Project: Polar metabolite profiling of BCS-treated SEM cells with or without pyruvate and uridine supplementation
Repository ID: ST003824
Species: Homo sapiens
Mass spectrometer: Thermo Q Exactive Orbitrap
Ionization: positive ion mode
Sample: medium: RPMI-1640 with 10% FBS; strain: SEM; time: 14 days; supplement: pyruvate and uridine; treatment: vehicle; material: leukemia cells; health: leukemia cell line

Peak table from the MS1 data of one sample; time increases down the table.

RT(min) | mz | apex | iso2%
14.63 | 521.063 | 4.7e4 | -
14.63 | 129.066 | 3.9e4 | -
14.71 | 293.174 | 4.0e4 | -
14.91 | 172.133 | 1.5e5 | -
14.97 | 89.107 | 2.0e5 | -
14.99 | 143.106 | 4.8e4 | -
14.99 | 136.105 | 4.7e4 | -
15.07 | 828.418 | 4.5e4 | -
15.10 | 257.932 | 1.1e5 | -
15.17 | 262.887 | 5.5e4 | -
15.28 | 456.936 | 5.6e4 | -
15.28 | 714.638 | 3.7e4 | -
15.33 | 184.180 | 1.1e5 | -
15.33 | 87.104 | 4.3e4 | -
15.38 | 155.106 | 8.6e4 | -
15.43 | 709.641 | 3.7e4 | -
15.51 | 296.044 | 5.0e4 | -
15.77 | 177.054 | 4.8e4 | -
15.85 | 193.002 | 4.5e4 | -
16.08 | 168.138 | 3.9e4 | -
16.39 | 828.418 | 3.7e4 | -
16.42 | 257.967 | 3.8e4 | -
16.47 | 311.944 | 5.6e4 | -
16.52 | 367.092 | 3.9e4 | -
16.55 | 176.103 | 2.4e5 | -
16.60 | 146.092 | 1.0e5 | -
16.60 | 375.935 | 6.5e4 | -
16.63 | 452.879 | 5.6e4 | -
16.65 | 198.001 | 6.0e4 | -
16.65 | 256.983 | 3.9e4 | -
16.65 | 828.084 | 3.7e4 | -
16.68 | 158.165 | 2.1e5 | -
16.73 | 351.936 | 8.7e4 | -
16.81 | 233.967 | 4.9e4 | -
16.81 | 173.117 | 3.7e4 | -
16.86 | 180.044 | 8.2e4 | -
16.86 | 274.994 | 5.9e4 | -
16.89 | 221.016 | 4.1e4 | -
17.04 | 165.106 | 3.7e4 | -
17.07 | 162.929 | 4.6e4 | -
17.15 | 96.957 | 4.1e4 | -
17.23 | 203.955 | 4.1e4 | -
17.25 | 421.320 | 4.4e4 | -
17.36 | 297.959 | 6.6e4 | -
17.36 | 378.898 | 3.8e4 | -
17.38 | 119.039 | 4.3e4 | -
17.44 | 197.017 | 7.7e4 | -
17.46 | 273.960 | 4.4e4 | -
17.49 | 143.039 | 1.6e5 | -
17.51 | 374.901 | 1.5e5 | -
17.51 | 438.839 | 4.6e4 | -
17.51 | 185.153 | 3.7e4 | -
17.57 | 161.050 | 7.2e4 | -
17.57 | 274.944 | 4.2e4 | -
17.62 | 296.925 | 9.8e4 | -
17.62 | 422.863 | 4.4e4 | -
17.64 | 164.930 | 4.8e4 | -
17.64 | 400.854 | 3.8e4 | -
17.67 | 250.891 | 6.7e4 | -
17.70 | 218.948 | 4.9e4 | -
17.72 | 546.792 | 4.9e4 | -
17.72 | 358.878 | 3.6e4 | -
17.75 | 139.112 | 4.8e4 | -
17.77 | 709.928 | 6.0e4 | -
17.77 | 147.168 | 3.7e4 | -
17.80 | 242.913 | 4.7e4 | -
17.85 | 226.936 | 8.1e4 | -
17.85 | 222.112 | 7.8e4 | -
17.85 | 223.063 | 6.3e4 | -
17.85 | 206.943 | 5.6e4 | -
17.87 | 128.962 | 1.6e5 | -
17.87 | 374.855 | 9.5e4 | -
17.90 | 393.289 | 1.2e5 | -
17.90 | 226.904 | 7.8e4 | -
17.92 | 168.952 | 1.8e5 | -
17.92 | 72.757 | 1.2e5 | -
17.92 | 77.642 | 8.4e4 | -
17.95 | 527.885 | 2.3e5 | -
17.95 | 572.819 | 2.1e5 | -
17.95 | 273.167 | 1.9e5 | -
17.95 | 865.275 | 1.8e5 | -
17.95 | 149.059 | 1.7e5 | -
17.95 | 75.200 | 1.6e5 | -
17.95 | 484.894 | 1.6e5 | -
17.95 | 199.169 | 1.5e5 | -
17.95 | 202.921 | 1.5e5 | -
17.95 | 115.123 | 1.3e5 | -
17.97 | 593.829 | 4.5e5 | -
17.97 | 815.740 | 3.9e5 | -
17.97 | 422.883 | 3.3e5 | -
17.97 | 655.828 | 3.3e5 | -
17.97 | 84.963 | 3.1e5 | -
17.97 | 659.271 | 3.0e5 | -
17.97 | 340.900 | 3.0e5 | -
17.97 | 739.809 | 2.6e5 | -
17.97 | 261.130 | 2.1e5 | -
17.97 | 466.854 | 2.0e5 | -
17.97 | 528.851 | 1.9e5 | -
17.97 | 171.099 | 1.9e5 | -
17.97 | 613.333 | 1.6e5 | -
17.97 | 425.285 | 1.6e5 | -
17.97 | 949.758 | 1.4e5 | -
17.97 | 969.769 | 1.1e5 | -
17.97 | 268.893 | 1.1e5 | -
17.97 | 104.992 | 1.0e5 | -
17.97 | 89.415 | 9.6e4 | -
17.97 | 416.896 | 8.7e4 | -
18.00 | 981.731 | 5.1e5 | -
18.00 | 659.773 | 4.8e5 | -
18.00 | 128.944 | 4.2e5 | -
18.00 | 877.739 | 3.8e5 | -
18.00 | 700.760 | 3.5e5 | -
18.00 | 919.734 | 3.4e5 | -
18.00 | 674.829 | 3.1e5 | -
18.00 | 866.716 | 2.9e5 | -
18.00 | 128.963 | 2.9e5 | -
18.00 | 340.863 | 2.7e5 | -
18.00 | 817.713 | 2.5e5 | -
18.00 | 441.295 | 2.4e5 | -
18.00 | 761.285 | 2.3e5 | -
18.00 | 697.314 | 2.2e5 | -
18.00 | 302.904 | 2.0e5 | -
18.00 | 929.254 | 2.0e5 | -
18.00 | 719.297 | 2.0e5 | -
18.00 | 408.867 | 2.0e5 | -
18.00 | 77.642 | 1.9e5 | -
18.00 | 688.295 | 1.7e5 | -
18.00 | 102.974 | 1.5e5 | -
18.00 | 208.933 | 1.5e5 | -
18.00 | 803.278 | 1.4e5 | -
18.00 | 142.966 | 1.3e5 | -
18.00 | 80.084 | 1.2e5 | -
18.00 | 209.941 | 1.2e5 | -
18.00 | 551.339 | 1.2e5 | -
18.00 | 84.969 | 1.1e5 | -
18.00 | 316.905 | 1.0e5 | -
18.00 | 82.089 | 8.1e4 | -
18.00 | 100.751 | 8.0e4 | -
18.02 | 853.784 | 5.2e5 | -
18.02 | 466.839 | 4.6e5 | -
18.02 | 793.758 | 4.5e5 | -
18.02 | 721.771 | 4.4e5 | -
18.02 | 531.831 | 4.4e5 | -
18.02 | 625.798 | 4.4e5 | -
18.02 | 398.882 | 3.8e5 | -
18.02 | 889.738 | 3.3e5 | -
18.02 | 292.875 | 3.1e5 | -
18.02 | 250.948 | 2.9e5 | -
18.02 | 834.280 | 2.7e5 | -
18.02 | 772.275 | 2.6e5 | -
18.02 | 356.911 | 2.6e5 | -
18.02 | 743.754 | 2.6e5 | -
18.02 | 297.920 | 2.5e5 | -
18.02 | 837.714 | 2.5e5 | -
18.02 | 380.847 | 2.3e5 | -
18.02 | 173.078 | 2.3e5 | -
18.02 | 553.312 | 2.2e5 | -
18.02 | 626.285 | 2.1e5 | -
18.02 | 857.728 | 2.1e5 | -
18.02 | 890.701 | 2.1e5 | -
18.02 | 624.325 | 2.1e5 | -
18.02 | 332.867 | 2.0e5 | -
18.02 | 615.306 | 1.9e5 | -
18.02 | 646.308 | 1.8e5 | -
18.02 | 169.979 | 1.8e5 | -
18.02 | 215.125 | 1.7e5 | -
18.02 | 248.930 | 1.7e5 | -
18.02 | 926.780 | 1.5e5 | -
18.02 | 331.207 | 1.4e5 | -
18.02 | 86.974 | 1.4e5 | -
18.02 | 70.753 | 1.3e5 | -
18.02 | 83.060 | 1.3e5 | -
18.02 | 212.032 | 1.2e5 | -
18.02 | 542.321 | 1.2e5 | -
18.02 | 141.138 | 1.1e5 | -
18.02 | 983.705 | 1.1e5 | -
18.02 | 77.640 | 1.1e5 | -
18.04 | 811.796 | 5.2e5 | -
18.04 | 948.756 | 5.2e5 | -
18.04 | 128.913 | 5.1e5 | -
18.04 | 169.949 | 4.8e5 | -
18.04 | 778.821 | 4.7e5 | -
18.04 | 976.659 | 4.6e5 | -
18.04 | 937.770 | 4.6e5 | -
18.04 | 539.846 | 4.4e5 | -
18.04 | 601.845 | 4.1e5 | -
18.04 | 758.810 | 3.1e5 | -
18.04 | 773.747 | 3.1e5 | -
18.04 | 413.264 | 3.0e5 | -
18.04 | 234.076 | 2.8e5 | -
18.04 | 677.304 | 2.5e5 | -
18.04 | 168.938 | 2.3e5 | -
18.04 | 842.791 | 2.2e5 | -
18.04 | 655.326 | 2.2e5 | -
18.04 | 666.318 | 2.1e5 | -
18.04 | 635.316 | 2.1e5 | -
18.04 | 497.854 | 2.0e5 | -
18.04 | 679.264 | 2.0e5 | -
18.04 | 940.245 | 2.0e5 | -
18.04 | 708.306 | 1.9e5 | -
18.04 | 594.830 | 1.8e5 | -
18.04 | 856.258 | 1.7e5 | -
18.04 | 781.295 | 1.6e5 | -
18.04 | 464.855 | 1.5e5 | -
18.04 | 657.299 | 1.5e5 | -
18.04 | 84.970 | 1.5e5 | -
18.04 | 73.195 | 1.3e5 | -
18.04 | 85.219 | 1.3e5 | -
18.04 | 422.870 | 1.2e5 | -
18.04 | 70.315 | 1.2e5 | -
18.04 | 84.531 | 1.0e5 | -
18.04 | 82.527 | 7.5e4 | -
18.07 | 979.759 | 4.0e5 | -
18.07 | 929.755 | 3.3e5 | -
18.07 | 846.737 | 3.0e5 | -
18.07 | 234.901 | 2.8e5 | -
18.07 | 213.146 | 2.8e5 | -
18.07 | 943.679 | 2.8e5 | -
18.07 | 941.710 | 2.8e5 | -
18.07 | 477.844 | 2.4e5 | -
18.07 | 823.288 | 2.4e5 | -
18.07 | 795.730 | 2.3e5 | -
18.07 | 750.294 | 2.2e5 | -
18.07 | 438.878 | 2.0e5 | -
18.07 | 854.285 | 1.9e5 | -
18.07 | 239.088 | 1.9e5 | -
18.07 | 593.329 | 1.8e5 | -
18.07 | 647.778 | 1.8e5 | -
18.07 | 72.758 | 1.7e5 | -
18.07 | 770.304 | 1.6e5 | -
18.07 | 812.298 | 1.6e5 | -
18.07 | 298.921 | 1.4e5 | -
18.09 | 572.802 | 4.1e5 | -
18.09 | 426.866 | 3.4e5 | -
18.09 | 972.713 | 3.2e5 | -
18.09 | 783.770 | 3.0e5 | -
18.09 | 921.704 | 2.9e5 | -
18.09 | 844.713 | 2.4e5 | -
18.09 | 739.307 | 2.4e5 | -
18.09 | 730.288 | 2.3e5 | -
18.09 | 876.268 | 2.3e5 | -
18.09 | 447.345 | 2.2e5 | -
18.09 | 822.736 | 2.0e5 | -
18.09 | 75.200 | 1.9e5 | -
18.09 | 712.251 | 1.9e5 | -
18.09 | 77.642 | 1.7e5 | -
18.09 | 845.265 | 1.6e5 | -
18.09 | 899.721 | 1.4e5 | -
18.09 | 274.789 | 1.4e5 | -
18.09 | 442.899 | 1.3e5 | -
18.09 | 250.999 | 1.2e5 | -
18.09 | 104.008 | 1.1e5 | -
18.12 | 709.777 | 5.5e5 | -
18.12 | 526.830 | 5.4e5 | -
18.12 | 234.907 | 5.3e5 | -
18.12 | 358.916 | 5.1e5 | -
18.12 | 897.751 | 4.9e5 | -
18.12 | 784.727 | 4.8e5 | -
18.12 | 554.810 | 4.7e5 | -
18.12 | 908.740 | 4.7e5 | -
18.12 | 593.804 | 4.4e5 | -
18.12 | 762.756 | 4.3e5 | -
18.12 | 888.733 | 4.1e5 | -
18.12 | 435.853 | 3.7e5 | -
18.12 | 992.722 | 3.7e5 | -
18.12 | 170.950 | 3.7e5 | -
18.12 | 340.858 | 3.5e5 | -
18.12 | 765.732 | 3.3e5 | -
18.12 | 835.752 | 3.0e5 | -
18.12 | 73.196 | 2.9e5 | -
18.12 | 606.292 | 2.7e5 | -
18.12 | 918.262 | 2.6e5 | -
18.12 | 960.249 | 2.6e5 | -
18.12 | 70.753 | 2.5e5 | -
18.12 | 686.323 | 2.1e5 | -
18.12 | 462.876 | 2.0e5 | -
18.12 | 317.914 | 1.9e5 | -
18.12 | 372.906 | 1.9e5 | -
18.12 | 718.827 | 1.8e5 | -
18.12 | 266.943 | 1.6e5 | -
18.12 | 421.868 | 1.6e5 | -
18.12 | 814.270 | 1.6e5 | -
18.12 | 275.032 | 1.5e5 | -
18.12 | 595.300 | 1.1e5 | -
18.14 | 316.919 | 4.6e5 | -
18.14 | 751.764 | 4.3e5 | -
18.14 | 895.777 | 3.5e5 | -
18.14 | 128.939 | 2.9e5 | -
18.14 | 128.965 | 2.8e5 | -
18.14 | 961.720 | 2.4e5 | -
18.14 | 887.261 | 2.4e5 | -
18.14 | 332.914 | 2.1e5 | -
18.14 | 559.852 | 2.0e5 | -
18.14 | 719.798 | 2.0e5 | -
18.14 | 722.773 | 1.8e5 | -
18.14 | 301.139 | 1.8e5 | -
18.14 | 398.838 | 1.7e5 | -
18.14 | 867.250 | 1.6e5 | -
18.14 | 286.927 | 1.5e5 | -
18.14 | 519.821 | 1.4e5 | -
18.14 | 898.251 | 1.3e5 | -
18.14 | 210.942 | 1.3e5 | -
18.14 | 209.972 | 1.2e5 | -
18.14 | 438.830 | 1.1e5 | -
18.14 | 89.059 | 1.1e5 | -
18.14 | 688.797 | 9.0e4 | -
18.17 | 824.760 | 5.2e5 | -
18.17 | 994.696 | 3.1e5 | -
18.17 | 865.276 | 2.3e5 | -
18.17 | 185.114 | 2.0e5 | -
18.17 | 234.822 | 1.5e5 | -
18.17 | 199.180 | 1.2e5 | -
18.17 | 381.902 | 1.2e5 | -
18.17 | 192.138 | 1.0e5 | -
18.19 | 689.767 | 2.9e5 | -
18.19 | 699.762 | 1.9e5 | -
18.19 | 128.969 | 1.8e5 | -
18.19 | 74.060 | 1.3e5 | -
18.19 | 202.180 | 9.4e4 | -
18.21 | 128.967 | 1.8e5 | -
18.21 | 666.819 | 1.4e5 | -
18.21 | 115.094 | 8.1e4 | -
18.21 | 106.971 | 7.8e4 | -
18.24 | 308.884 | 1.2e5 | -
18.24 | 125.071 | 1.1e5 | -
18.24 | 111.055 | 1.0e5 | -
18.24 | 75.099 | 1.0e5 | -
18.24 | 167.106 | 8.4e4 | -
18.24 | 98.984 | 8.3e4 | -
18.26 | 434.332 | 8.1e4 | -
18.29 | 128.915 | 4.0e5 | -
18.29 | 180.964 | 2.2e5 | -
18.29 | 159.185 | 1.2e5 | -
18.29 | 149.117 | 1.0e5 | -
18.29 | 249.184 | 6.6e4 | -
18.31 | 121.086 | 1.1e5 | -
18.31 | 213.159 | 1.0e5 | -
18.31 | 175.089 | 9.5e4 | -
18.31 | 158.165 | 8.2e4 | -
18.31 | 610.178 | 7.7e4 | -
18.31 | 242.913 | 7.6e4 | -
18.31 | 253.179 | 7.2e4 | -
18.31 | 178.122 | 6.3e4 | -
18.31 | 684.195 | 6.2e4 | -
18.31 | 123.116 | 4.8e4 | -
18.31 | 71.085 | 4.4e4 | -
18.34 | 226.936 | 1.3e5 | -
18.34 | 154.044 | 1.1e5 | -
18.34 | 100.112 | 9.4e4 | -
18.34 | 155.070 | 6.2e4 | -
18.34 | 172.096 | 6.1e4 | -
18.34 | 666.756 | 5.5e4 | -
18.34 | 96.044 | 4.9e4 | -
18.34 | 114.066 | 3.8e4 | -
18.36 | 129.138 | 1.4e5 | -
18.36 | 84.963 | 1.2e5 | -
18.36 | 371.313 | 8.4e4 | -
18.36 | 100.075 | 6.9e4 | -
18.36 | 138.091 | 5.2e4 | -
18.36 | 130.050 | 5.2e4 | -
18.36 | 748.762 | 4.7e4 | -
18.36 | 125.107 | 4.5e4 | -
18.36 | 317.191 | 4.2e4 | -
18.39 | 144.982 | 4.7e5 | -
18.39 | 140.971 | 2.6e5 | -
18.39 | 546.802 | 1.4e5 | -
18.39 | 239.148 | 1.2e5 | -
18.39 | 186.944 | 1.1e5 | -
18.39 | 714.760 | 1.1e5 | -
18.39 | 536.164 | 9.2e4 | -
18.39 | 119.089 | 9.0e4 | -
18.39 | 79.021 | 8.5e4 | -
18.39 | 296.130 | 4.9e4 | -
18.39 | 159.149 | 4.6e4 | -
18.39 | 123.080 | 4.4e4 | -
18.39 | 164.103 | 3.9e4 | -
18.39 | 125.096 | 3.8e4 | -
18.41 | 568.781 | 3.4e5 | -
18.41 | 674.740 | 1.5e5 | -
18.41 | 502.837 | 1.4e5 | -
18.41 | 652.762 | 1.3e5 | -
18.41 | 608.800 | 1.2e5 | -
18.41 | 564.835 | 9.4e4 | -
18.41 | 780.704 | 7.5e4 | -
18.41 | 328.010 | 6.7e4 | -
18.41 | 820.724 | 5.7e4 | -
18.41 | 314.146 | 5.1e4 | -
18.41 | 754.775 | 4.2e4 | -
18.44 | 462.818 | 5.4e5 | -
18.44 | 334.872 | 4.1e5 | -
18.44 | 502.811 | 3.4e5 | -
18.44 | 418.854 | 2.5e5 | -
18.44 | 440.836 | 2.2e5 | -
18.44 | 312.891 | 1.7e5 | -
18.44 | 608.774 | 1.6e5 | -
18.44 | 480.854 | 1.5e5 | -
18.44 | 330.875 | 1.4e5 | -
18.44 | 524.819 | 1.3e5 | -
18.44 | 268.901 | 1.3e5 | -
18.44 | 630.778 | 1.2e5 | -
